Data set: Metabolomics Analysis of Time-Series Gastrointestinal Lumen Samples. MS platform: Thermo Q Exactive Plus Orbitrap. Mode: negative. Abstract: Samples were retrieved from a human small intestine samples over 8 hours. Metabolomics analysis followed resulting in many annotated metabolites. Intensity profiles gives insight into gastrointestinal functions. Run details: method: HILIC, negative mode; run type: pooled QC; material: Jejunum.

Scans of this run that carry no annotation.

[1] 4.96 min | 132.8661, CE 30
strong (>30%): 132.8661
weak (<5%): 59.7731 106.5442

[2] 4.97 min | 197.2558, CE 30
strong (>30%): 59.9235 67.1771 97.1145 120.3619 181.0608 195.4318

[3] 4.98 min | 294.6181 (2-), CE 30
strong (>30%): 294.6181 360.2192
medium (5-30%): 79.9557 229.0157
weak (<5%): 53.3823 61.2155 62.6206 74.5876 105.4789 149.0592 169.8849 216.1938 371.6699

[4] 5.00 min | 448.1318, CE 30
strong (>30%): 74.0231
medium (5-30%): 404.3162
weak (<5%): 112.0731 112.0828 402.2988

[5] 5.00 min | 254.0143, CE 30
strong (>30%): 61.9868
weak (<5%): 65.5878 68.3232 102.7541 119.4089 125.0513 221.8172

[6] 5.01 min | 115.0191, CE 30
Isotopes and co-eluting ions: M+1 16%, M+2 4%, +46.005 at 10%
strong (>30%): 115.0191
medium (5-30%): 57.6605 82.7376 98.2859

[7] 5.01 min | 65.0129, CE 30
strong (>30%): 65.0129
weak (<5%): 50.0882 58.5648 62.8793

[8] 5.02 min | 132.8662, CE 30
strong (>30%): 132.8662
weak (<5%): 62.0659 98.9191 113.0955

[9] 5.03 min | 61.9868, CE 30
strong (>30%): 61.9868

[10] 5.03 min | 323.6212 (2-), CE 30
strong (>30%): 293.6104
medium (5-30%): 96.9584 294.1143 323.6204
weak (<5%): 71.6828 83.1704 277.0930 277.8758

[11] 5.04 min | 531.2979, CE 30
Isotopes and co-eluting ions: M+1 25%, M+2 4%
strong (>30%): 531.2982
weak (<5%): 59.0327 139.1088 175.0092 193.9427

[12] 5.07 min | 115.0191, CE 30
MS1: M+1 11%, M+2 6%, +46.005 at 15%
strong (>30%): 115.0192
weak (<5%): 77.0876 96.1354
